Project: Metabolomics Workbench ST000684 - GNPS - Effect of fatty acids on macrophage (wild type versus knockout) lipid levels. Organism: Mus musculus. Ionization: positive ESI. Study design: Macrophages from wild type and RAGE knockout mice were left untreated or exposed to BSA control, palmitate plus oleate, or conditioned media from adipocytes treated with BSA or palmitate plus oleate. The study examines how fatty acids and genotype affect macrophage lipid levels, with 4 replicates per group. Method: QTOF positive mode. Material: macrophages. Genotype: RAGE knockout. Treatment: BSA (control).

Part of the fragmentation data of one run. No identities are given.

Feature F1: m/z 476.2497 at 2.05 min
strong: [435.2883; 476.2553]
medium: [415.1915; 441.3160; 459.2854]
weak: [117.0633; 198.1280; 309.2863; 313.2703; 339.2859; 361.2785; 364.1803; 381.2964; 395.3066; 416.1906; 417.3057; 427.3272; 433.2144; 441.3605; 459.3762]

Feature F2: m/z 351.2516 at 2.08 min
strong: [351.2469]
weak: [84.0776; 85.0663; 109.0967; 123.0779; 123.1202; 133.0947; 137.1264; 145.1014; 177.0898; 197.1266; 291.2180; 309.1812; 316.2696; 319.2686; 334.3073]

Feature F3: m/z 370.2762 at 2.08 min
strong: [88.1158; 227.1278; 329.2531; 335.2905; 353.2880; 353.3060]
medium: [81.0634; 123.1194; 181.0504; 266.2863; 293.2503; 311.2905; 324.2651; 335.1659; 335.3174; 338.3090; 353.3389; 357.0652]
weak: [67.0561; 95.0877; 101.1093; 197.1315]

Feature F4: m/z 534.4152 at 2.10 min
strong: [256.2635; 393.3019]
medium: [88.1137; 149.0211]
weak: [59.0610; 129.0559; 143.1503; 163.0757; 205.0857; 215.1299; 256.1481; 279.1611; 367.2841; 457.2901; 502.3903; 517.2840; 517.3273; 517.3514]

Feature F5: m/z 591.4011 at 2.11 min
strong: [533.3493]
medium: [59.0644]
weak: [313.1668; 334.1176; 531.2137; 531.2886; 532.2758; 533.3020; 533.4004; 574.3975; 574.4195]

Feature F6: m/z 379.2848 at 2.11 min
strong: [232.0755; 250.0854; 379.2882]
medium: [204.0790; 361.2912; 362.2176]
weak: [101.1078; 105.0328; 157.0336; 157.1026; 159.1170; 177.0676; 203.0703; 214.9600; 241.1591; 245.2250; 249.1581; 269.2249; 279.2158; 287.2381]

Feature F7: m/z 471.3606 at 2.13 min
strong: [471.3558]
medium: [59.0625]
weak: [101.1096; 213.1382; 251.1380; 259.2036; 301.1503; 310.1700; 344.2353; 369.2073; 383.3049; 411.0853; 411.2341; 413.2745; 422.3564; 427.2363; 436.3538; 454.2282; 454.3110; 454.3742]

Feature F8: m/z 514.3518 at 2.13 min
strong: [453.2970; 514.3501]
medium: [113.0581; 454.2936; 471.3082; 497.3840]
weak: [133.0914; 149.0859; 155.0116; 171.0264; 173.0183; 193.0242; 211.0338; 227.0925; 229.0541; 247.1300; 299.3023; 441.3247; 454.1812; 455.3037; 455.3224; 496.3319]

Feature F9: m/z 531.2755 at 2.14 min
strong: [119.0854; 531.2823]
medium: [471.2901; 472.2942]
weak: [59.0623; 91.0578; 133.0632; 235.1359; 235.1554; 252.2038; 263.1280; 301.1475; 307.1164; 397.1905; 397.2156]

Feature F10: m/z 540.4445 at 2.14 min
strong: [502.2664; 523.4150; 540.4417]
medium: [177.1145; 261.0977; 262.1181; 479.3130]
weak: [59.0621; 88.1171; 102.0492; 133.0812]

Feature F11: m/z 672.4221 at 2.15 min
strong: [672.4271]
medium: [184.0737]
weak: [295.1942; 296.1989; 406.1196; 459.2931; 489.3381; 489.3637; 551.4373; 552.4025; 552.4406; 552.4766; 612.4451; 612.4812; 613.3559; 637.4305; 637.4740; 654.3619; 654.3947; 655.4496; 655.4841; 655.5281]

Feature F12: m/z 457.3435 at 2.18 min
strong: [295.1942; 296.1974]
medium: [59.0624; 356.2203]
weak: [336.2171; 337.2194; 355.2199; 356.2655; 379.2996; 397.1861; 397.2450; 397.2824; 416.2440; 416.2814; 421.3020; 439.3205; 440.2719]

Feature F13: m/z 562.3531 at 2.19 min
strong: [562.3516]
medium: [441.2096; 502.2599]
weak: [88.1125; 173.0805; 199.1001; 210.0506; 279.2623; 322.1044; 364.2560; 364.2742; 390.2792; 397.2945; 409.3304; 421.3255; 444.3163; 450.2964; 463.4030; 502.3667; 503.2558; 527.3992; 544.4160]

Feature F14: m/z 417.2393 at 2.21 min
strong: [297.1999; 399.3268; 400.2936; 417.2406]
medium: [279.2179; 295.1948; 296.1966; 357.2326; 381.3117; 400.3478]
weak: [59.0623; 200.1524; 299.2656; 335.1277; 339.2360; 357.2059; 357.2535; 368.2587; 382.2871; 382.3116; 385.2832; 399.2951]

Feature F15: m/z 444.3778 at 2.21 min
strong: [444.3779]
medium: [59.0628; 409.3557; 426.3026; 427.3427]
weak: [123.0694; 256.1709; 295.1870; 301.2030; 316.2246; 391.3104; 391.3623; 395.3016; 398.3522; 401.2619; 409.2744; 409.2906; 409.3124; 409.3335; 426.3295; 427.2888; 427.3084]

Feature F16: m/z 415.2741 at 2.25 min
strong: [295.1948]
medium: [355.2163]
weak: [379.2990; 397.3111]

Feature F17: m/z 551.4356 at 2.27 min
strong: [295.1932; 551.4305]
weak: [184.0761; 469.2910; 491.2734; 533.3781]

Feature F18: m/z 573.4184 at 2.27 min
strong: [573.4171]
medium: [453.1869]
weak: [59.0632; 146.9802; 217.0500; 261.0426; 295.0976; 317.1886; 368.3288; 426.3314; 512.2178; 513.2151; 513.2577; 513.2921; 514.2958; 514.3204; 514.3317; 571.5922]

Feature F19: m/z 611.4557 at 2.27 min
strong: [295.1943; 551.4354]
medium: [524.3757; 611.4483]
weak: [355.2202; 551.3629]

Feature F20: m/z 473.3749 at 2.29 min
strong: [59.0625; 295.1966; 353.1566; 415.3225]
medium: [353.2369; 353.2547; 395.3181; 413.2617; 413.3010]
weak: [282.2808; 312.1701; 355.2117; 372.1933; 377.2017; 397.3149; 413.2241; 414.2997; 424.3054; 432.2559; 441.3635; 456.3411; 456.3954]

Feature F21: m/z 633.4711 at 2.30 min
strong: [573.4178]
medium: [573.3508]
weak: [377.1281; 377.2036]

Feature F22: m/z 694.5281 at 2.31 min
strong: [574.4240; 579.5353]
medium: [509.3834]
weak: [184.0710; 307.2669; 573.4141; 634.4242; 634.4648; 635.3297]

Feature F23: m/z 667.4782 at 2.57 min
strong: [667.4788]
medium: [337.2917; 552.5086]
weak: [89.0593; 133.0855; 177.1145; 199.1237; 243.1524; 311.2124; 372.3260; 389.2665; 389.3044; 439.3421; 482.3851; 526.4301; 546.8405; 605.2192; 631.4156; 650.3763; 658.9633; 658.9931; 659.4644]

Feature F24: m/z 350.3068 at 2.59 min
strong: [315.2793; 333.2972; 350.3120]
medium: [151.0963]
weak: [57.0704; 71.0606; 88.1114; 89.0605; 128.9548; 133.0850; 225.0949; 227.1969; 239.2262; 241.2430; 254.2399; 266.1597; 267.1576; 290.2147; 297.9250; 308.1833; 332.3131; 333.2430]

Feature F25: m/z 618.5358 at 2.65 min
strong: [383.3317; 418.3692]
medium: [365.3228; 384.3349; 401.3415]
weak: [127.1120; 161.1324; 255.2117; 271.2059; 355.3378; 366.3224; 400.3585; 402.3467; 419.3749; 477.3553; 618.5395]

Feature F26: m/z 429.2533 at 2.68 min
strong: [295.1956; 429.2488]
medium: [309.2113]
weak: [59.0628; 88.1125; 135.1152; 310.2245; 317.1337; 334.2751; 351.3144; 365.2784; 367.3165; 369.2245; 369.2400; 380.3221; 383.3226; 394.3820; 397.3156; 411.2324; 411.3230; 412.3351; 412.3550]

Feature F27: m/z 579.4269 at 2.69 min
strong: [301.1408; 579.4294]
weak: [570.9107]

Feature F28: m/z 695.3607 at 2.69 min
strong: [580.5417; 695.3647]
weak: [59.0631; 365.2757; 579.5133; 633.1717; 635.2006; 635.2884; 635.4431; 678.4893]

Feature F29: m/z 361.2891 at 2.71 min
strong: [301.1451; 361.2883]
medium: [163.0750; 164.0780; 344.1575]
weak: [59.0623; 105.0345; 106.0371; 157.0957; 157.1065; 195.1162; 208.1293; 209.1303; 221.1383; 223.1389; 249.1593; 263.1708; 269.2932; 277.1945; 279.2087; 302.1504; 346.2677]

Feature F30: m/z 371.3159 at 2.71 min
strong: [59.0623; 354.3412; 371.3179]
medium: [336.3032; 354.3050]
weak: [101.0260; 109.0970; 111.0462; 119.0352; 123.1153; 129.0479; 132.1064; 147.0613; 165.1603; 166.9454; 275.2623; 293.2368; 311.2106; 312.2984; 335.2552; 353.3010; 353.3475]

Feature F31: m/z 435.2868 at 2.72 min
strong: [353.2430; 353.2698; 375.2374; 400.3246; 400.3446; 417.2740; 417.3202; 418.3273; 418.3542]
medium: [59.0619; 157.0931; 347.2662; 352.1964; 354.3178; 364.3069; 394.2200; 399.3390; 403.2840; 418.2911]
weak: [95.0890; 155.0753; 353.2294]

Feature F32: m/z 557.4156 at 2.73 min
strong: [557.4174]
medium: [548.9042]
weak: [59.0645; 89.0626; 133.0843; 177.1118; 199.1250; 221.1394; 225.2480; 243.1487; 301.1457; 313.3064; 353.2151; 372.2220; 372.2422; 428.2629; 428.2794; 436.7683; 497.2969; 540.3980; 549.3708; 549.3980]

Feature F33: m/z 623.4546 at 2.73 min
strong: [482.3561; 623.4490]
medium: [614.9365]
weak: [89.0599; 133.0838; 175.0958; 177.1059; 184.0748; 185.0686; 263.1389; 313.3194; 327.0826; 328.0897; 342.3040; 481.3402; 481.3640; 482.3958; 519.2646; 563.2988; 563.3605; 605.4861; 615.4408]

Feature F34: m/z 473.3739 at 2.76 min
strong: [473.3677]
medium: [59.0619]
weak: [88.1136; 161.0171; 315.2250; 396.2948; 396.3106; 412.2795; 413.1151; 413.2275; 413.2502; 413.2643; 413.2990; 414.2835; 424.1348; 429.2924; 430.2985; 432.2805; 438.3864; 455.3042; 456.3546; 456.3766]

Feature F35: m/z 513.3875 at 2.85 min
strong: [513.3901]
medium: [504.8762]
weak: [59.0636; 89.0592; 133.0856; 177.1112; 221.1376; 265.1631; 309.1922; 313.3097; 327.2137; 328.2074; 341.7818; 384.2339; 384.7403; 392.7419; 415.2555; 453.1868; 459.2826; 495.3704; 496.3981; 505.3761]

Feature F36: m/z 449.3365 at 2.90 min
strong: [59.0626; 449.3384]
weak: [88.1171; 123.1142; 171.1490; 301.1301; 366.2071; 376.3237; 431.3181; 431.3498; 431.3904; 432.3123]

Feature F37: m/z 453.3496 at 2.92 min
strong: [453.3448]
medium: [59.0625; 436.3649]
weak: [88.1129; 133.0849; 134.0858; 239.1519; 240.1545; 333.1273; 352.2206; 375.3329; 393.1095; 393.2792; 417.3751; 418.3451; 421.2882; 421.3617; 435.2543; 435.3294; 435.3627; 435.3938; 436.2804]

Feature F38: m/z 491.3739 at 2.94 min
strong: [474.3123; 491.3731]
medium: [362.1901; 418.2514; 482.8613]
weak: [89.0600; 101.1085; 133.0857; 177.1120; 199.1231; 221.1367; 250.0635; 265.1658; 306.1250; 323.1110; 370.7331; 379.1712; 435.2316; 448.2809; 456.3342; 459.2794; 483.3649]

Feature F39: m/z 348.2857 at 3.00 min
strong: [348.2871]
medium: [313.2763; 331.0141; 331.2804]
weak: [69.0467; 98.9850; 109.1054; 113.0599; 174.9893; 176.9935; 239.2441; 253.0001; 254.9956; 281.2448; 306.1279; 306.1736; 312.2752; 313.1620; 313.2493; 330.9942; 331.2226; 331.3094]

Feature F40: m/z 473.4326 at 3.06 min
strong: [59.0623; 88.1123]
medium: [195.0932; 362.1955; 413.2720; 413.2900; 456.3830]
weak: [123.1138; 211.1005; 212.1579; 301.1384; 331.2136; 378.3095; 406.3381; 413.2543; 413.3329; 438.3460; 438.3780; 438.3958; 441.3123; 455.3475; 456.4173]

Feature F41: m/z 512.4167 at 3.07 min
strong: [512.4143]
medium: [327.2010; 495.3929]
weak: [59.0619; 89.0594; 133.0856; 177.1129; 221.1417; 301.1396; 309.1887; 311.2986; 361.3423; 452.2482; 459.4268; 463.3820; 471.3058; 477.3616; 477.4118; 494.2986; 494.3692; 495.3567; 495.4323]

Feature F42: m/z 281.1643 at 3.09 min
strong: [149.0220; 150.0259; 151.0277]
medium: [207.0917; 281.1642]
weak: [121.0288; 122.0311; 123.0314; 205.0844; 206.0910]

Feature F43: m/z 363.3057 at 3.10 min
strong: [328.2936; 346.3026; 363.3062]
medium: [157.1008; 254.2552]
weak: [57.0715; 95.0854; 149.0227; 159.1150; 253.2518; 272.2634; 327.2888]

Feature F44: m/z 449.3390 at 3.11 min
strong: [59.0625; 367.2858; 449.3361]
medium: [104.9909; 389.2620]
weak: [315.2275; 315.2393; 349.2563; 366.2148; 414.3262]

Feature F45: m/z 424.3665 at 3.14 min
strong: [323.2254]
medium: [424.3650]
weak: [239.1474; 341.2357; 364.2493; 383.2432; 383.2730; 407.3390]

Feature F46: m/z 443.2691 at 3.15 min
strong: [309.2096; 323.2256; 425.3761; 443.2697]
medium: [383.2492]
weak: [123.1164; 256.2649; 322.3079; 324.2283; 378.3689]

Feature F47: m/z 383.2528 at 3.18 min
strong: [323.2270; 383.2522]
weak: [301.1418; 324.2289; 365.3156]

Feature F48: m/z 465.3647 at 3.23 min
strong: [323.2250; 405.2310]
weak: [364.2580; 383.2551; 405.3130; 418.3661; 424.2718; 429.3078; 429.3736; 430.2758; 447.3680]

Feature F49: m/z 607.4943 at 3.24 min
strong: [301.1400; 323.2265; 329.2446; 607.4991]
weak: [279.1735; 300.1823; 549.3416; 572.4579; 589.4415; 590.3506]

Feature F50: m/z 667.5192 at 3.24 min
strong: [323.2263; 607.5031; 667.5158]
medium: [309.2096]
weak: [184.0721; 301.1417; 323.3147; 351.3095; 383.2496; 552.5064; 607.3966; 609.4324; 650.4609]

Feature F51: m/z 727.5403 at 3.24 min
strong: [323.2270; 607.4988; 667.5200]
medium: [309.2097; 443.2690; 727.5444]
weak: [383.2452; 668.4838; 668.5262]

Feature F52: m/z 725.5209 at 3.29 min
strong: [725.5222]
medium: [335.1265]
weak: [89.0608; 133.0851; 177.1128; 184.0717; 221.1388; 323.2227; 341.3470; 367.2831; 381.3001; 391.2843; 392.2865; 408.3040; 409.3106; 413.2661; 607.4954; 665.5398; 667.5142; 689.4929; 717.0106; 717.5107]

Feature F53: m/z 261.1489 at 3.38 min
strong: [98.9749; 99.9767; 140.0041]
medium: [140.9601; 141.0083; 158.9984; 159.0339; 159.9955; 201.0618; 226.1823]
weak: [99.0065; 124.0806; 138.0627; 140.9961; 159.0272; 200.9377; 201.0348]

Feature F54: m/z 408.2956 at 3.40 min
strong: [149.0232; 391.2853]
medium: [167.0332; 279.1584; 408.2959]
weak: [71.0866; 113.1312; 136.0413; 195.1221; 261.1486]

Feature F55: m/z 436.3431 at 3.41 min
strong: [149.0228; 391.2851; 436.3399]
medium: [401.3367; 419.3730]
weak: [88.1166; 113.1340; 167.0318; 184.0737; 217.0525; 261.0466; 261.1473; 268.8952; 279.1555; 295.1725; 355.3390; 377.1261; 383.3356; 395.1070; 401.2997; 418.3412; 419.3107]

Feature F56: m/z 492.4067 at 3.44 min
strong: [102.1273; 475.3010; 492.4065]
medium: [363.1726; 419.2386]
weak: [101.1071; 149.0235; 251.0446; 307.1143; 362.1872; 418.2470]

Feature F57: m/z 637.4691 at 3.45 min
strong: [637.4693]
medium: [628.9565]
weak: [89.0595; 131.0697; 133.0861; 177.1102; 221.1383; 243.1502; 265.1683; 297.3059; 309.1981; 341.3398; 353.2196; 355.7940; 385.3731; 397.2387; 485.3002; 496.4041; 502.8180; 591.3585; 629.4600; 635.4285]

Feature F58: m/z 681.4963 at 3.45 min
strong: [681.4961]
medium: [672.9824]
weak: [89.0577; 133.0882; 177.1086; 253.2841; 385.3725; 496.4213; 517.3484; 540.4469; 552.3404; 561.3663; 566.4810; 566.5247; 608.4023; 621.2875; 621.4097; 646.4531; 646.4908; 664.4452; 673.4707; 679.3397]

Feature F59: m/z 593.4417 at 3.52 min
strong: [593.4433]
medium: [584.9311]
weak: [71.0855; 85.1020; 89.0606; 117.0894; 133.0849; 155.0955; 177.1118; 199.1245; 221.1375; 265.1626; 309.1883; 341.3385; 353.2216; 355.7922; 385.3680; 450.2634; 450.2808; 458.7891; 576.4173; 585.4277]

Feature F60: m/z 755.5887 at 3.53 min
strong: [413.2668]
medium: [365.3046]
weak: [365.1338; 397.2932; 572.4966; 614.4905; 695.4118; 696.4865; 737.4518; 737.4987; 738.4887; 738.5759]
